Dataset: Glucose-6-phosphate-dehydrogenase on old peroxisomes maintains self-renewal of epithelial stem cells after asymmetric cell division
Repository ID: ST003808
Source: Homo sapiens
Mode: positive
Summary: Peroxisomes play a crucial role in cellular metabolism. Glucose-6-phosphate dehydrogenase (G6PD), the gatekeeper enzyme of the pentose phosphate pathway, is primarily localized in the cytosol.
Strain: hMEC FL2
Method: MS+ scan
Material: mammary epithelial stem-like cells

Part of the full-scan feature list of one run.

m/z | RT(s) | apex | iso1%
450.200 | 14 | 1.4e3 | -
408.100 | 26 | 1.2e3 | -
432.200 | 41 | 1.2e5 | 17
437.200 | 43 | 2.8e4 | -
454.200 | 81 | 4.7e3 | -
617.200 | 110 | 2.2e3 | -
432.200 | 124 | 1.6e3 | -
616.100 | 126 | 8.0e3 | -
403.100 | 128 | 2.4e3 | -
413.200 | 138 | 1.4e3 | -
531.400 | 161 | 2.5e4 | -
530.400 | 167 | 2.9e5 | -
532.400 | 171 | 4.3e3 | -
529.400 | 173 | 5.1e5 | -
528.400 | 173 | 4.4e4 | -
489.400 | 183 | 4.1e3 | -
552.400 | 212 | 1.7e3 | -
488.200 | 226 | 2.5e3 | -
413.200 | 248 | 1.9e3 | -
551.200 | 248 | 1.8e3 | -
450.200 | 258 | 1.3e3 | -
403.100 | 273 | 2.1e3 | -
530.400 | 281 | 4.6e3 | -
551.200 | 281 | 1.4e3 | -
529.400 | 293 | 9.3e3 | -
750.700 | 293 | 5.8e3 | -
752.700 | 295 | 1.3e4 | 33
403.200 | 297 | 4.3e3 | -
554.100 | 299 | 7.6e3 | -
556.100 | 299 | 3.8e3 | -
430.400 | 305 | 3.6e3 | -
530.400 | 311 | 1.7e3 | -
408.200 | 321 | 8.1e3 | 34
431.200 | 323 | 1.8e3 | -
403.100 | 325 | 1.7e3 | -
540.400 | 340 | 2.7e3 | -
403.200 | 348 | 2.1e3 | -
529.400 | 350 | 4.8e3 | -
403.100 | 362 | 1.5e3 | -
430.400 | 368 | 2.2e3 | -
413.200 | 388 | 3.0e4 | 26
429.200 | 388 | 5.2e3 | -
529.400 | 415 | 1.8e3 | -
430.400 | 435 | 2.9e3 | -
553.400 | 441 | 9.5e3 | -
548.400 | 447 | 5.0e3 | -
478.400 | 466 | 3.0e3 | -
553.400 | 478 | 3.9e3 | -
590.400 | 488 | 1.3e3 | -
430.400 | 492 | 3.2e3 | -
548.400 | 498 | 4.0e3 | -
413.200 | 525 | 1.5e3 | -
408.200 | 535 | 1.2e3 | -
484.400 | 547 | 4.0e3 | -
678.400 | 563 | 9.9e3 | -
430.400 | 563 | 2.5e3 | -
675.400 | 578 | 4.1e3 | -
688.400 | 592 | 7.1e3 | -
610.100 | 763 | 5.4e4 | -
680.400 | 771 | 2.4e5 | 41
663.400 | 773 | 3.1e4 | -
759.100 | 921 | 8.5e3 | -
647.400 | 989 | 1.8e5 | 25
841.700 | 1015 | 9.8e3 | -
813.700 | 1017 | 1.5e4 | 42
816.700 | 1021 | 3.8e4 | -
815.700 | 1031 | 4.7e4 | -
722.400 | 1037 | 4.2e3 | -
680.400 | 1050 | 4.2e3 | -
817.700 | 1072 | 1.9e3 | -
906.200 | 1088 | 7.9e3 | -
815.700 | 1102 | 3.8e3 | -
709.700 | 1109 | 1.0e4 | -
722.400 | 1131 | 2.7e3 | -
680.400 | 1137 | 6.1e3 | -
815.700 | 1145 | 2.9e3 | -
403.200 | 1194 | 1.4e3 | -
663.400 | 1200 | 2.5e3 | -
722.400 | 1202 | 5.6e3 | -
663.400 | 1214 | 2.9e3 | -
882.700 | 1231 | 1.1e4 | -
926.700 | 1235 | 4.0e3 | -
792.700 | 1241 | 6.0e3 | -
901.700 | 1241 | 2.8e3 | -
680.400 | 1245 | 8.6e3 | -
780.700 | 1249 | 6.7e3 | -
900.700 | 1251 | 4.2e3 | -
794.700 | 1265 | 3.2e4 | 44
820.700 | 1267 | 3.0e4 | 63
846.700 | 1269 | 2.5e4 | 42
829.700 | 1283 | 1.6e6 | -
831.800 | 1283 | 5.4e5 | -
828.700 | 1283 | 9.9e4 | -
871.800 | 1286 | 1.0e5 | 75
822.700 | 1286 | 5.4e4 | -
848.700 | 1288 | 9.7e4 | 86
874.700 | 1288 | 8.2e4 | 73
834.700 | 1290 | 3.1e4 | 40
876.700 | 1302 | 5.0e5 | 34
918.800 | 1302 | 4.4e4 | -
892.800 | 1302 | 2.4e4 | -
850.700 | 1304 | 2.9e5 | -
902.700 | 1304 | 2.7e5 | 44
904.800 | 1316 | 3.5e5 | 67
878.800 | 1316 | 2.9e5 | 51
853.800 | 1316 | 6.7e4 | -
852.700 | 1318 | 9.5e4 | -
862.800 | 1326 | 1.9e4 | -
880.800 | 1328 | 1.1e5 | -
906.800 | 1330 | 1.2e5 | 59
932.800 | 1330 | 7.4e4 | -
960.800 | 1340 | 3.5e4 | -
960.900 | 1342 | 3.1e4 | -
989.900 | 1353 | 2.2e4 | -
990.900 | 1359 | 2.1e4 | -
680.400 | 1361 | 8.6e3 | -
964.900 | 1363 | 9.3e3 | -
663.400 | 1369 | 2.1e3 | -
992.900 | 1371 | 6.1e3 | 76
430.400 | 1371 | 2.8e3 | -
548.400 | 1375 | 3.9e3 | -
829.700 | 1387 | 1.9e3 | -
680.400 | 1401 | 8.8e3 | -
681.400 | 1422 | 2.6e3 | -
548.400 | 1458 | 1.8e3 | -
590.400 | 1460 | 1.9e3 | -
427.200 | 1469 | 1.9e3 | -
408.200 | 1473 | 4.3e3 | -
681.400 | 1483 | 2.7e3 | -
450.400 | 1497 | 3.0e3 | -
408.200 | 1505 | 4.4e3 | -
422.200 | 1511 | 1.6e3 | -
427.100 | 1513 | 1.9e3 | -
680.400 | 1519 | 4.9e3 | -
450.200 | 1550 | 3.3e3 | -
681.400 | 1554 | 2.3e3 | -
663.400 | 1558 | 2.0e3 | -
680.400 | 1568 | 6.1e3 | 50
402.200 | 1597 | 1.0e3 | -
526.000 | 1599 | 1.3e3 | -
409.200 | 1601 | 2.0e3 | -
406.000 | 1601 | 1.7e3 | -
413.100 | 1605 | 2.1e3 | -
419.000 | 1613 | 1.0e3 | -
584.000 | 1625 | 9.9e2 | -
404.100 | 1666 | 8.7e2 | -
430.400 | 1678 | 2.1e3 | -
413.100 | 1678 | 8.4e2 | -
413.200 | 1735 | 1.2e3 | -
403.100 | 1741 | 1.1e3 | -
430.400 | 1774 | 2.0e3 | -
413.100 | 1812 | 1.1e3 | -
450.400 | 1829 | 1.1e3 | -
414.100 | 1835 | 7.9e2 | -
427.100 | 1845 | 8.6e2 | -
430.200 | 1847 | 2.1e3 | -
404.100 | 1861 | 9.0e2 | -
404.200 | 1881 | 1.1e3 | -
430.400 | 1894 | 2.0e3 | -
